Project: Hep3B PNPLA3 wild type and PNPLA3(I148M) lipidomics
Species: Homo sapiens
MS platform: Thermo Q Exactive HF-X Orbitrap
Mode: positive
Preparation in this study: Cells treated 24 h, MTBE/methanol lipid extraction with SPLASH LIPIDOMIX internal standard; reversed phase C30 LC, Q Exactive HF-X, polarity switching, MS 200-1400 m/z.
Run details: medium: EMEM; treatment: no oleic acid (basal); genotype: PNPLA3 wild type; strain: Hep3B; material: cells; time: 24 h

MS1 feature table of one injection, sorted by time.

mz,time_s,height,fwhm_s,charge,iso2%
210.4238,1312,1.3e6,4,-,-
369.4767,1312,1.1e6,5,-,-
1290.2095,1312,9.0e5,5,1,-
625.5917,1312,8.1e5,4,-,-
371.3154,1312,7.0e5,22,-,-
367.3357,1312,6.0e5,5,-,-
210.6409,1312,5.8e5,4,-,-
1324.2319,1312,5.3e5,4,-,-
1272.1545,1313,4.6e6,6,1,51
729.6592,1313,2.6e6,227,1,18
301.2886,1313,1.5e6,10,-,-
1997.8570,1313,7.0e5,7,-,-
1033.9666,1313,6.6e5,6,-,-
663.5472,1313,5.1e5,4,-,-
751.6360,1314,2.8e6,4,1,-
680.4801,1314,1.8e6,18,-,-
726.6906,1314,1.1e6,40,-,-
420.3184,1314,9.2e5,81,-,-
1006.8599,1314,7.9e5,19,-,-
825.7729,1314,7.7e5,22,-,-
899.8035,1314,6.4e5,5,-,-
969.8867,1314,5.5e5,14,-,-
1008.8960,1315,3.0e6,5,1,-
338.3415,1315,1.3e6,226,-,-
1010.9100,1315,5.0e6,11,1,-
1281.2185,1315,1.8e6,6,1,53
838.8213,1315,1.4e6,4,1,-
1007.8392,1315,1.3e6,5,-,-
603.5346,1315,6.6e5,9,-,-
991.8643,1316,4.2e6,5,1,22
1042.9359,1316,2.1e6,4,1,-
1930.7757,1316,1.0e6,4,-,-
739.5731,1316,6.7e5,21,-,-
687.6298,1317,5.6e6,9,1,-
981.8236,1317,5.3e6,4,1,24
577.5187,1317,4.1e6,5,1,-
1002.9440,1317,2.4e6,5,1,-
1903.7581,1317,2.3e6,4,1,-
952.2492,1317,1.7e6,4,1,-
969.6600,1317,1.7e6,4,-,-
